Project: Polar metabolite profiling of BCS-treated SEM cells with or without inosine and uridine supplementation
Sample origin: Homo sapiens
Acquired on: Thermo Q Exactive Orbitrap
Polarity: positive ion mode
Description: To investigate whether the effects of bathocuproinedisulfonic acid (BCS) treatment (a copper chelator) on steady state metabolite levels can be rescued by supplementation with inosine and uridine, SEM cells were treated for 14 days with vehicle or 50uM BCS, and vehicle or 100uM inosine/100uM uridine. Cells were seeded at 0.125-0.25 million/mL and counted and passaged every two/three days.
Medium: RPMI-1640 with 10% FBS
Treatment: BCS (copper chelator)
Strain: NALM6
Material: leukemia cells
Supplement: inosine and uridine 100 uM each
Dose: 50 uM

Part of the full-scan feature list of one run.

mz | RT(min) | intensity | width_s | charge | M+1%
384.114 | 8.45 | 3.5e5 | 14 | - | -
187.126 | 8.45 | 3.4e5 | 7 | - | -
80.049 | 8.45 | 3.4e5 | 21 | - | -
184.139 | 8.47 | 9.6e5 | 13 | - | -
172.061 | 8.47 | 6.1e5 | 14 | - | -
86.096 | 8.47 | 5.2e5 | 10 | - | -
368.091 | 8.47 | 3.4e5 | 10 | - | -
103.062 | 8.47 | 2.5e5 | 14 | - | -
380.011 | 8.47 | 2.4e5 | 8 | - | -
278.124 | 8.47 | 2.4e5 | 29 | - | -
184.062 | 8.49 | 9.9e5 | 16 | - | -
102.128 | 8.49 | 4.7e5 | 11 | - | -
89.055 | 8.49 | 3.8e5 | 13 | - | -
120.044 | 8.49 | 2.5e5 | 19 | - | -
331.069 | 8.51 | 6.1e5 | 6 | - | -
219.097 | 8.51 | 5.9e5 | 13 | - | -
75.031 | 8.51 | 3.3e5 | 10 | - | -
380.167 | 8.51 | 2.5e5 | 124 | - | -
170.042 | 8.51 | 2.4e5 | 7 | - | -
130.059 | 8.53 | 5.4e5 | 15 | - | -
222.029 | 8.53 | 4.3e5 | 8 | - | -
507.113 | 8.53 | 4.1e5 | 13 | - | -
153.071 | 8.53 | 3.0e5 | 13 | - | -
375.091 | 8.53 | 2.6e5 | 32 | - | -
281.061 | 8.53 | 2.6e5 | 52 | - | -
107.065 | 8.55 | 2.8e5 | 18 | - | -
400.080 | 8.55 | 2.2e5 | 8 | - | -
488.357 | 8.55 | 1.9e5 | 11 | - | -
186.053 | 8.57 | 8.6e5 | 18 | - | -
238.045 | 8.57 | 7.3e5 | 11 | - | -
399.129 | 8.57 | 4.8e5 | 6 | - | -
151.068 | 8.57 | 3.9e5 | 13 | - | -
176.055 | 8.57 | 2.7e5 | 30 | - | -
79.043 | 8.57 | 2.6e5 | 14 | - | -
355.068 | 8.57 | 2.5e5 | 10 | - | -
242.077 | 8.57 | 2.1e5 | 8 | - | -
557.126 | 8.57 | 1.7e5 | 10 | - | -
148.072 | 8.59 | 7.9e5 | 14 | - | -
576.410 | 8.59 | 3.3e5 | 7 | - | -
710.116 | 8.59 | 2.0e5 | 6 | - | -
198.053 | 8.61 | 9.0e5 | 14 | - | -
130.011 | 8.61 | 8.2e5 | 9 | - | -
220.081 | 8.61 | 8.2e5 | 14 | - | -
345.105 | 8.61 | 7.1e5 | 14 | - | -
184.089 | 8.61 | 4.9e5 | 28 | - | -
148.110 | 8.63 | 1.1e6 | 11 | - | -
184.142 | 8.63 | 8.1e5 | 8 | - | -
130.090 | 8.63 | 6.8e5 | 13 | - | -
427.099 | 8.63 | 5.7e5 | 16 | - | -
392.062 | 8.63 | 3.1e5 | 13 | - | -
340.087 | 8.63 | 2.4e5 | 15 | - | -
184.048 | 8.63 | 2.1e5 | 25 | - | -
101.034 | 8.63 | 2.0e5 | 13 | - | -
178.159 | 8.63 | 2.0e5 | 81 | - | -
184.006 | 8.65 | 1.1e6 | 13 | - | -
630.083 | 8.65 | 6.4e5 | 14 | - | -
720.124 | 8.65 | 5.3e5 | 10 | 1 | 32
530.055 | 8.65 | 3.7e5 | 13 | - | -
691.136 | 8.65 | 3.0e5 | 13 | - | -
411.076 | 8.65 | 2.3e5 | 23 | - | -
420.318 | 8.65 | 1.8e5 | 17 | - | -
759.569 | 8.65 | 1.5e5 | 22 | - | -
528.055 | 8.66 | 4.3e5 | 15 | - | -
177.033 | 8.66 | 2.9e5 | 14 | - | -
403.305 | 8.66 | 2.8e5 | 16 | - | -
176.092 | 8.66 | 2.5e5 | 20 | - | -
426.103 | 8.66 | 2.3e5 | 11 | - | -
505.108 | 8.68 | 9.5e5 | 15 | - | -
505.100 | 8.68 | 8.8e5 | 13 | - | -
309.079 | 8.68 | 6.1e5 | 11 | - | -
298.096 | 8.68 | 5.9e5 | 19 | - | -
107.053 | 8.68 | 5.4e5 | 15 | - | -
560.078 | 8.68 | 2.9e5 | 15 | - | -
147.124 | 8.68 | 1.7e5 | 21 | - | -
171.096 | 8.68 | 1.6e5 | 36 | - | -
376.026 | 8.70 | 5.3e5 | 16 | - | -
272.999 | 8.70 | 3.4e5 | 15 | - | -
114.091 | 8.70 | 2.4e5 | 149 | - | -
504.778 | 8.70 | 2.2e5 | 7 | - | -
113.071 | 8.70 | 1.9e5 | 13 | - | -
71.073 | 8.70 | 1.8e5 | 10 | - | -
91.054 | 8.70 | 1.7e5 | 75 | - | -
323.097 | 8.70 | 1.7e5 | 17 | - | -
92.046 | 8.72 | 2.9e5 | 13 | - | -
184.090 | 8.72 | 2.4e5 | 18 | - | -
430.039 | 8.72 | 2.3e5 | 39 | - | -
505.381 | 8.72 | 2.2e5 | 7 | - | -
151.096 | 8.72 | 2.2e5 | 70 | - | -
142.050 | 8.72 | 1.6e5 | 77 | - | -
184.105 | 8.72 | 1.2e5 | 10 | - | -
280.102 | 8.74 | 3.7e5 | 39 | - | -
732.552 | 8.74 | 3.1e5 | 22 | - | -
442.037 | 8.74 | 2.4e5 | 29 | - | -
758.567 | 8.74 | 2.2e5 | 75 | - | -
191.045 | 8.74 | 1.6e5 | 8 | - | -
193.159 | 8.74 | 1.4e5 | 9 | - | -
163.079 | 8.76 | 4.1e5 | 18 | - | -
130.123 | 8.76 | 3.9e5 | 18 | - | -
677.081 | 8.76 | 3.9e5 | 10 | - | -
80.973 | 8.76 | 2.7e5 | 17 | - | -
126.266 | 8.76 | 2.6e5 | 15 | - | -
340.988 | 8.76 | 2.5e5 | 15 | - | -
395.995 | 8.76 | 1.9e5 | 13 | - | -
154.050 | 8.76 | 1.8e5 | 73 | - | -
302.063 | 8.76 | 1.8e5 | 9 | - | -
203.066 | 8.76 | 1.5e5 | 8 | - | -
162.055 | 8.76 | 1.3e5 | 5 | - | -
248.053 | 8.78 | 8.6e5 | 13 | - | -
352.320 | 8.78 | 3.2e5 | 164 | - | -
245.077 | 8.78 | 3.1e5 | 10 | - | -
505.366 | 8.78 | 2.3e5 | 13 | - | -
184.095 | 8.78 | 2.1e5 | 11 | - | -
295.211 | 8.78 | 1.9e5 | 37 | - | -
256.175 | 8.78 | 1.7e5 | 38 | - | -
774.597 | 8.78 | 1.4e5 | 17 | - | -
214.047 | 8.80 | 5.9e5 | 11 | - | -
311.068 | 8.80 | 4.0e5 | 8 | - | -
409.076 | 8.80 | 4.0e5 | 23 | - | -
306.058 | 8.80 | 2.8e5 | 11 | - | -
390.060 | 8.80 | 2.5e5 | 10 | - | -
147.082 | 8.80 | 2.3e5 | 14 | - | -
305.074 | 8.80 | 1.9e5 | 20 | - | -
371.022 | 8.80 | 1.9e5 | 8 | - | -
147.091 | 8.80 | 1.8e5 | 45 | - | -
216.087 | 8.80 | 1.7e5 | 10 | - | -
394.352 | 8.80 | 1.6e5 | 43 | - | -
367.004 | 8.80 | 1.5e5 | 16 | - | -
312.114 | 8.80 | 1.4e5 | 10 | - | -
124.039 | 8.80 | 1.2e5 | 9 | - | -
298.034 | 8.82 | 9.5e5 | 14 | - | -
155.010 | 8.82 | 9.1e5 | 13 | - | -
184.009 | 8.82 | 6.6e5 | 17 | - | -
478.084 | 8.82 | 4.7e5 | 15 | - | -
310.112 | 8.82 | 4.4e5 | 17 | - | -
136.039 | 8.82 | 3.0e5 | 29 | - | -
284.052 | 8.82 | 2.2e5 | 11 | - | -
74.024 | 8.82 | 2.1e5 | 48 | - | -
811.602 | 8.82 | 1.7e5 | 36 | - | -
181.090 | 8.82 | 1.3e5 | 9 | - | -
367.016 | 8.84 | 8.2e5 | 13 | - | -
250.998 | 8.84 | 4.9e5 | 20 | - | -
173.015 | 8.84 | 3.8e5 | 17 | - | -
196.060 | 8.84 | 3.0e5 | 24 | - | -
746.604 | 8.84 | 2.6e5 | 16 | 1 | 57
327.024 | 8.84 | 2.5e5 | 9 | - | -
356.042 | 8.84 | 2.2e5 | 15 | - | -
649.093 | 8.84 | 2.2e5 | 11 | - | -
364.072 | 8.84 | 2.1e5 | 11 | - | -
181.990 | 8.84 | 1.7e5 | 13 | - | -
782.568 | 8.84 | 1.6e5 | 7 | - | -
415.009 | 8.84 | 1.6e5 | 31 | - | -
127.050 | 8.84 | 1.4e5 | 5 | - | -
222.097 | 8.84 | 1.1e5 | 8 | - | -
357.038 | 8.86 | 7.7e5 | 17 | - | -
353.020 | 8.86 | 5.3e5 | 14 | - | -
394.078 | 8.86 | 3.4e5 | 26 | - | -
120.044 | 8.86 | 3.0e5 | 28 | - | -
321.045 | 8.86 | 2.4e5 | 15 | - | -
261.071 | 8.86 | 2.4e5 | 14 | - | -
176.961 | 8.86 | 1.7e5 | 16 | - | -
512.125 | 8.86 | 1.7e5 | 13 | - | -
100.988 | 8.86 | 1.5e5 | 13 | - | -
305.086 | 8.86 | 1.3e5 | 6 | - | -
378.071 | 8.86 | 1.2e5 | 14 | - | -
123.092 | 8.86 | 1.0e5 | 20 | - | -
336.139 | 8.87 | 4.8e5 | 15 | - | -
356.086 | 8.87 | 3.3e5 | 16 | - | -
448.047 | 8.87 | 2.0e5 | 15 | - | -
234.097 | 8.87 | 1.9e5 | 14 | - | -
309.129 | 8.87 | 1.7e5 | 15 | - | -
292.102 | 8.87 | 1.6e5 | 11 | - | -
208.045 | 8.87 | 1.3e5 | 10 | - | -
437.092 | 8.89 | 1.1e6 | 24 | 1 | 20
320.061 | 8.89 | 9.1e5 | 35 | 1 | 24
261.060 | 8.89 | 5.4e5 | 16 | - | -
114.055 | 8.89 | 2.5e5 | 89 | - | -
172.960 | 8.89 | 1.9e5 | 13 | - | -
462.092 | 8.89 | 1.9e5 | 16 | - | -
193.053 | 8.89 | 1.7e5 | 22 | - | -
733.554 | 8.89 | 1.3e5 | 8 | - | -
747.571 | 8.89 | 1.1e5 | 8 | - | -
280.136 | 8.91 | 8.2e5 | 197 | - | -
454.119 | 8.91 | 7.2e5 | 20 | 1 | 18
459.071 | 8.91 | 6.4e5 | 32 | - | -
131.118 | 8.91 | 4.4e5 | 30 | - | -
279.071 | 8.91 | 4.2e5 | 24 | - | -
184.003 | 8.91 | 3.0e5 | 18 | - | -
375.002 | 8.91 | 2.3e5 | 13 | - | -
442.118 | 8.91 | 2.0e5 | 30 | - | -
162.055 | 8.91 | 1.3e5 | 14 | - | -
234.061 | 8.91 | 1.1e5 | 8 | - | -
584.145 | 8.93 | 9.0e5 | 16 | 1 | 30
148.013 | 8.93 | 4.5e5 | 14 | - | -
130.090 | 8.93 | 3.7e5 | 10 | - | -
309.227 | 8.93 | 2.5e5 | 43 | - | -
159.113 | 8.93 | 2.0e5 | 39 | - | -
210.977 | 8.93 | 1.8e5 | 17 | - | -
256.094 | 8.93 | 1.8e5 | 21 | - | -
542.135 | 8.93 | 1.7e5 | 13 | - | -
163.075 | 8.93 | 1.7e5 | 132 | - | -
